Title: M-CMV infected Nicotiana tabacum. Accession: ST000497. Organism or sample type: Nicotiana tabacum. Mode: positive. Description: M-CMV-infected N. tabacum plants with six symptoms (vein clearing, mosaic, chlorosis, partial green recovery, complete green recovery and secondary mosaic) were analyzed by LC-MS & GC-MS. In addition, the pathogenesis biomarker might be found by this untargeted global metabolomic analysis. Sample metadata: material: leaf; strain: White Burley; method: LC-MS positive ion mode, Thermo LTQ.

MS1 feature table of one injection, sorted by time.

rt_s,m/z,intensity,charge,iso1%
310,818.6,1.1e4,-,-
310,968.5,1.0e4,-,-
311,228.2,2.5e4,-,-
311,908.8,1.9e4,-,-
311,929.8,1.3e4,-,-
311,173.2,1.3e4,-,-
311,342.2,2.5e4,-,-
311,668.2,2.0e4,-,-
311,401.4,1.3e4,-,-
311,404.1,5.4e4,-,-
311,409.4,4.6e4,1,36
311,405.2,3.7e4,-,-
311,293.3,3.2e4,-,-
311,306.2,3.2e4,-,-
311,387.4,2.9e4,-,-
311,699.8,2.9e4,-,-
311,885.1,2.8e4,-,-
311,260.2,2.1e4,-,-
311,221.2,2.1e4,-,-
311,390.6,1.5e4,-,-
311,598.7,1.3e4,-,-
311,421.6,1.2e4,-,-
311,974.1,1.2e4,-,-
311,675.7,1.2e4,-,-
311,703.6,1.1e4,-,-
312,229.2,3.2e4,-,-
312,529.6,2.3e4,-,-
312,469.6,2.2e4,-,-
312,765.8,1.7e4,-,-
312,570.3,1.3e4,-,-
312,483.3,1.2e4,-,-
312,106.9,1.1e4,-,-
312,512.6,1.0e4,-,-
312,499.2,1.0e4,-,-
312,699.3,1.0e4,-,-
312,315.2,4.2e4,-,-
312,265.3,3.2e4,-,-
312,682.2,2.9e4,-,-
312,216.1,2.7e4,-,-
312,408.5,2.1e4,-,-
312,484.3,2.0e4,-,-
312,524.0,1.4e4,-,-
312,883.0,1.2e4,-,-
312,117.1,1.1e4,-,-
312,412.4,1.1e4,-,-
312,665.7,1.0e4,-,-
312,615.4,1.0e4,-,-
313,370.1,4.8e4,-,-
313,407.4,3.1e4,-,-
313,368.4,2.4e4,-,-
313,931.1,2.0e4,1,89
313,259.3,1.5e4,-,-
313,394.6,1.1e4,-,-
313,980.6,4.7e4,-,-
313,591.5,3.9e4,-,-
313,327.3,3.8e4,-,-
313,701.1,2.0e4,-,-
313,979.6,2.0e4,-,-
313,975.6,1.5e4,-,-
313,723.5,1.3e4,-,-
313,298.2,1.2e4,-,-
314,379.3,4.5e4,-,-
314,981.2,3.1e4,-,-
314,375.2,2.8e4,-,-
314,236.1,2.4e4,-,-
314,457.2,2.3e4,-,-
314,728.1,2.3e4,-,-
314,878.1,2.2e4,-,-
314,729.4,2.0e4,-,-
314,792.1,1.7e4,-,-
314,884.7,1.3e4,-,-
314,738.7,1.2e4,-,-
314,802.7,1.2e4,-,-
314,790.0,1.1e4,-,-
314,263.3,1.6e4,-,-
314,717.1,1.3e4,-,-
314,719.3,1.0e4,-,-
314,649.4,5.8e4,-,-
314,854.6,2.8e4,-,-
314,902.2,2.5e4,-,-
314,363.4,2.2e4,-,-
314,791.5,2.0e4,-,-
314,456.3,1.9e4,-,-
314,683.4,1.7e4,1,69
314,483.6,1.6e4,-,-
314,684.5,1.5e4,-,-
314,484.7,1.4e4,-,-
314,420.4,1.2e4,-,-
314,508.5,1.0e4,-,-
315,344.3,5.9e4,-,-
315,383.2,4.4e4,-,-
315,880.9,3.9e4,-,-
315,879.3,3.8e4,-,-
315,355.3,2.8e4,-,-
315,859.6,2.7e4,-,-
315,381.4,2.4e4,-,-
315,397.1,2.3e4,-,-
315,283.3,2.2e4,-,-
315,373.4,2.0e4,-,-
315,497.4,1.6e4,-,-
